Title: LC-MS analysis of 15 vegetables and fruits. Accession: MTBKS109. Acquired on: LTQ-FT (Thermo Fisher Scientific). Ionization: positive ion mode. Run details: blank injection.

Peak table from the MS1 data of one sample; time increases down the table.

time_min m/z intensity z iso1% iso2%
87.11 249.206 5.4e3 - - -
87.15 581.424 7.0e3 - - -
87.15 649.825 6.7e3 - - -
87.15 690.437 6.2e3 - - -
87.15 329.287 4.1e3 - - -
87.15 789.064 3.4e3 - - -
87.15 849.763 3.4e3 - - -
87.19 342.254 5.1e3 - - -
87.23 640.560 3.4e3 - - -
87.26 480.313 5.8e3 - - -
87.26 380.939 3.6e3 - - -
87.26 409.158 3.5e3 - - -
87.26 441.886 3.4e3 - - -
87.30 552.334 8.3e3 - - -
87.30 581.408 8.0e3 - - -
87.30 690.418 7.1e3 - - -
87.30 649.809 6.7e3 - - -
87.30 480.296 6.1e3 - - -
87.30 342.254 5.5e3 - - -
87.30 736.447 4.5e3 - - -
87.30 441.874 3.7e3 - - -
87.30 299.240 3.2e3 - - -
87.34 613.717 6.2e3 - - -
87.34 644.591 6.2e3 - - -
87.38 639.556 6.3e3 - - -
87.38 329.287 4.8e3 - - -
87.38 480.305 4.5e3 - - -
87.38 471.246 3.9e3 - - -
87.38 428.337 3.3e3 - - -
87.38 283.263 3.1e3 - - -
87.41 581.401 6.1e3 - - -
87.41 649.798 5.1e3 - - -
87.41 376.288 4.8e3 - - -
87.41 480.291 4.3e3 - - -
87.41 198.185 3.7e3 - - -
87.41 552.341 3.6e3 - - -
87.45 323.240 3.5e3 - - -
87.45 502.144 3.5e3 - - -
87.49 581.430 6.8e3 - - -
87.53 512.273 5.6e3 - - -
87.53 354.319 4.1e3 - - -
87.56 613.744 6.8e3 - - -
87.56 391.284 6.3e3 - - -
87.60 325.256 3.9e3 - - -
87.64 613.730 6.8e3 - - -
87.64 297.242 6.2e3 - - -
87.64 394.298 3.2e3 - - -
87.68 526.049 7.5e3 - - -
87.68 649.823 7.0e3 - - -
87.68 667.607 6.9e3 - - -
87.68 552.351 6.6e3 - - -
87.68 690.433 6.3e3 - - -
87.68 409.154 3.6e3 - - -
87.68 338.342 3.2e3 - - -
87.71 480.303 4.5e3 - - -
87.71 736.451 4.1e3 - - -
87.79 324.207 6.7e3 - - -
87.79 428.337 4.0e3 - - -
87.79 441.897 3.8e3 - - -
87.83 581.446 7.6e3 - - -
87.83 526.072 7.3e3 - - -
87.83 552.374 6.0e3 - - -
87.83 283.263 3.5e3 - - -
87.83 502.162 3.3e3 - - -
87.86 354.319 4.4e3 - - -
87.86 526.060 4.3e3 - - -
87.90 325.256 3.8e3 - - -
87.90 329.287 3.4e3 - - -
87.94 512.273 6.3e3 - - -
87.94 441.889 4.3e3 - - -
87.98 581.439 7.9e3 - - -
87.98 480.326 5.8e3 - - -
87.98 1104.712 4.1e3 - - -
87.98 198.185 4.0e3 - - -
88.01 613.744 6.8e3 - - -
88.01 649.844 6.1e3 - - -
88.01 690.458 6.0e3 - - -
88.01 736.487 4.8e3 - - -
88.01 502.156 3.6e3 - - -
88.01 789.092 3.5e3 - - -
88.01 441.901 3.4e3 - - -
88.05 297.242 6.7e3 - - -
88.05 526.066 6.6e3 - - -
88.05 552.368 6.2e3 - - -
88.05 408.278 3.8e3 - - -
88.09 342.254 5.3e3 - - -
88.09 323.240 3.6e3 - - -
88.12 426.288 4.3e3 - - -
88.12 354.319 3.4e3 - - -
88.16 324.207 7.7e3 - - -
88.16 359.261 6.5e3 - - -
88.20 581.415 7.5e3 - - -
88.20 649.815 6.7e3 - - -
88.20 1104.662 3.4e3 - - -
88.20 254.089 3.3e3 - - -
88.24 441.880 3.7e3 - - -
88.24 380.933 3.1e3 - - -
88.28 376.288 6.0e3 - - -
88.28 297.242 5.5e3 1 29 -
88.28 354.319 4.0e3 - - -
